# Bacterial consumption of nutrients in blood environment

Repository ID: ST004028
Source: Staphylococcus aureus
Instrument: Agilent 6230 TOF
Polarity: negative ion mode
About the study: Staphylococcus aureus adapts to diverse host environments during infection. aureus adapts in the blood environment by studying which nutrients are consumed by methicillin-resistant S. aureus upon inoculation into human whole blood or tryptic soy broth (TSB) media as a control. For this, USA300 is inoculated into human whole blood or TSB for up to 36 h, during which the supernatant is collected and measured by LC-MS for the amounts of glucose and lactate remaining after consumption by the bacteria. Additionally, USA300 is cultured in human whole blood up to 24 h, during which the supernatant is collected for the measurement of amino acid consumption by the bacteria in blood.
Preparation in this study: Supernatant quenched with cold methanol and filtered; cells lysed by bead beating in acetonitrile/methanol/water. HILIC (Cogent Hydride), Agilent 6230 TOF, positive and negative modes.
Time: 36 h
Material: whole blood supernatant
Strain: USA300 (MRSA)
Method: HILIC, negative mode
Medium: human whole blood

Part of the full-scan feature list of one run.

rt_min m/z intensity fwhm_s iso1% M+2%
17.52 568.850 6.6e3 79 - -
17.52 340.910 6.3e3 36 - -
17.53 155.006 2.1e4 126 - -
17.53 530.830 8.9e3 84 - -
17.53 279.926 6.5e3 57 - -
17.55 522.827 1.1e4 67 - -
17.55 352.916 8.6e3 6 - -
17.55 200.938 7.4e3 73 - -
17.55 275.001 7.3e3 13 - -
17.55 338.903 6.8e3 12 - -
17.57 175.965 6.7e3 52 - -
17.58 195.939 9.8e3 17 - -
17.58 452.862 7.7e3 9 - -
17.58 252.927 7.6e3 10 - -
17.60 356.913 1.4e4 302 - -
17.60 258.921 1.1e4 40 - -
17.60 420.860 7.2e3 39 - -
17.60 628.839 6.7e3 9 - -
17.60 498.837 6.6e3 29 - -
17.62 528.836 6.6e3 49 - -
17.63 352.912 8.5e3 7 - -
17.65 234.921 9.2e3 12 - -
17.65 534.867 9.1e3 15 - -
17.65 266.967 6.7e3 10 - -
17.65 580.791 6.2e3 60 - -
17.67 354.917 9.5e3 29 - -
17.68 1021.653 1.2e4 15 - -
17.68 444.887 8.9e3 11 - -
17.68 567.861 6.6e3 25 - -
17.70 275.002 7.4e3 7 - -
17.70 482.836 6.2e3 43 - -
17.73 393.901 6.4e3 162 - -
17.75 508.852 6.4e3 17 - -
17.75 514.840 6.3e3 13 - -
17.77 274.948 1.8e4 12 - -
17.80 548.843 6.8e3 16 - -
17.80 409.897 6.5e3 251 - -
17.82 460.861 8.0e3 40 - -
17.82 448.858 6.3e3 7 - -
17.83 111.879 1.2e4 13 - -
17.83 236.949 9.4e3 35 - -
17.83 252.930 8.4e3 13 - -
17.83 552.854 6.7e3 46 - -
17.85 311.906 7.1e3 72 - -
17.85 266.962 6.2e3 14 - -
17.87 294.904 1.2e4 35 - -
17.87 628.835 7.7e3 47 - -
17.87 200.938 7.0e3 16 - -
17.87 237.950 6.6e3 31 - -
17.87 443.897 6.4e3 35 - -
17.87 198.964 6.2e3 62 - -
17.88 522.826 1.1e4 118 - -
17.88 250.959 8.3e3 52 - -
17.88 420.862 7.4e3 8 - -
17.88 322.921 6.7e3 26 - -
17.88 257.943 6.5e3 5 - -
17.90 289.937 1.0e4 23 - -
17.92 211.950 1.1e4 9 - -
17.92 498.835 6.5e3 9 - -
17.93 128.972 1.4e4 20 - -
17.93 116.956 9.4e3 69 - -
17.93 534.861 9.2e3 78 - -
17.95 281.004 1.6e4 38 - -
17.95 318.934 1.2e4 10 - -
17.95 173.956 6.3e3 10 - -
17.95 400.893 6.2e3 32 - -
17.97 1037.994 9.4e3 31 - -
17.98 452.858 8.3e3 43 - -
18.00 354.916 9.4e3 13 - -
18.00 644.838 7.0e3 19 - -
18.00 306.926 6.8e3 8 - -
18.02 274.945 1.8e4 20 - -
18.02 1021.657 1.2e4 6 - -
18.02 352.912 9.0e3 11 - -
18.02 233.924 6.7e3 105 - -
18.02 222.954 6.2e3 11 - -
18.03 424.887 8.2e3 37 - -
18.03 498.839 6.9e3 23 - -
18.05 90.138 1.3e4 14 - -
18.05 486.867 1.0e4 41 - -
18.07 344.989 7.4e3 63 - -
18.08 294.908 1.3e4 11 - -
18.08 252.932 9.1e3 8 - -
18.08 157.005 8.4e3 97 - -
18.08 516.839 6.3e3 92 - -
18.10 152.983 1.0e4 194 - -
18.10 414.887 8.6e3 26 - -
18.10 250.959 8.3e3 6 - -
18.12 128.969 1.4e4 5 - -
18.12 454.866 1.1e4 106 - -
18.12 466.868 7.8e3 6 - -
18.12 514.836 6.6e3 18 - -
18.13 222.951 7.8e3 238 - -
18.13 568.849 7.3e3 16 - -
18.15 318.933 1.4e4 160 - -
18.15 168.981 1.1e4 310 - -
18.15 506.869 1.1e4 169 - -
18.15 290.931 1.1e4 47 - -
18.15 252.927 8.9e3 26 - -
18.15 306.930 7.5e3 10 - -
18.17 436.875 8.0e3 11 - -
18.18 274.943 1.7e4 9 - -
18.18 240.933 1.3e4 10 - -
18.18 567.862 6.8e3 37 - -
18.18 344.989 6.7e3 26 - -
18.18 233.927 6.4e3 7 - -
18.18 536.857 6.2e3 6 - -
18.20 420.855 7.1e3 11 - -
18.20 548.843 6.7e3 27 - -
18.20 175.963 6.4e3 19 - -
18.22 460.864 7.7e3 25 - -
18.27 212.954 1.5e4 32 - -
18.27 237.949 7.0e3 19 - -
18.27 206.957 7.0e3 11 - -
18.27 268.902 6.7e3 28 - -
18.27 268.970 6.4e3 14 - -
18.27 137.007 6.4e3 77 - -
18.28 284.942 1.0e4 20 - -
18.28 236.946 8.1e3 18 - -
18.28 250.957 7.7e3 15 - -
18.30 258.923 8.9e3 19 - -
18.32 338.898 7.6e3 92 - -
18.32 306.929 7.0e3 11 - -
18.32 173.956 6.6e3 45 - -
18.32 443.898 6.4e3 39 - -
18.33 424.885 8.2e3 6 - -
18.33 143.984 7.2e3 11 - -
18.35 211.957 1.1e4 10 - -
18.35 275.003 7.1e3 7 - -
18.35 568.848 6.5e3 10 - -
18.35 257.940 6.2e3 18 - -
18.35 246.941 6.2e3 29 - -
18.37 294.912 1.2e4 13 - -
18.37 308.928 8.5e3 12 - -
18.37 336.926 7.7e3 6 - -
18.37 283.940 6.5e3 17 - -
18.37 516.828 6.4e3 12 - -
18.38 352.917 9.7e3 61 - -
18.38 644.835 7.3e3 73 - -
18.38 552.852 7.1e3 20 - -
18.38 448.863 7.0e3 77 - -
18.38 359.916 6.8e3 96 - -
18.42 236.946 7.9e3 5 - -
18.45 380.896 7.5e3 106 - -
18.45 233.925 6.6e3 37 - -
18.47 128.971 1.5e4 28 - -
18.47 1035.809 8.9e3 12 - -
18.47 590.801 7.0e3 87 - -
18.48 274.946 1.9e4 49 - -
18.48 438.881 1.3e4 144 - -
18.48 289.938 1.0e4 33 - -
18.48 340.910 6.5e3 43 - -
18.50 444.881 9.3e3 53 - -
18.50 464.845 7.7e3 63 - -
18.52 354.918 1.0e4 64 - -
18.52 551.866 6.7e3 28 - -
18.53 514.840 6.3e3 12 - -
18.55 116.957 8.8e3 31 - -
18.55 548.838 6.4e3 37 - -
18.55 482.834 6.2e3 10 - -
18.57 200.937 8.4e3 54 - -
18.57 336.919 7.9e3 19 - -
18.57 508.850 6.6e3 28 - -
18.58 294.904 1.2e4 19 29 -
18.58 436.879 9.8e3 207 - -
18.60 544.829 6.4e3 22 - -
18.62 294.946 8.5e3 19 - -
18.62 306.926 7.3e3 25 - -
18.62 268.904 7.3e3 14 - -
18.62 268.973 7.1e3 43 - -
18.62 420.862 6.9e3 6 - -
18.62 344.916 6.7e3 142 - -
18.63 206.963 6.9e3 16 - -
18.63 344.989 6.4e3 7 - -
18.65 212.954 1.3e4 8 - -
18.65 1021.650 1.3e4 13 - -
18.65 111.876 1.1e4 12 - -
18.65 360.891 9.6e3 6 - -
18.67 212.950 1.4e4 7 - -
18.67 206.959 8.2e3 18 - -
18.67 424.881 7.4e3 10 - -
18.68 171.064 7.2e3 222 - -
18.70 258.923 9.7e3 11 - -
18.70 582.845 9.3e3 35 - -
18.70 524.825 7.8e3 62 - -
18.70 175.966 6.6e3 74 - -
18.72 352.919 1.2e4 7 - -
18.72 290.998 1.0e4 7 - -
18.72 344.986 6.6e3 24 - -
18.73 268.901 6.5e3 5 - -
18.75 398.904 9.5e3 231 - -
18.75 322.923 7.5e3 23 - -
18.75 526.827 6.5e3 107 - -
18.77 456.890 1.2e4 64 - -
18.77 358.917 9.2e3 8 - -
18.77 592.797 6.3e3 111 - -
18.78 290.931 1.1e4 7 - -
18.78 276.922 9.9e3 104 - -
18.78 360.896 9.4e3 32 - -
18.78 236.949 8.7e3 22 - -
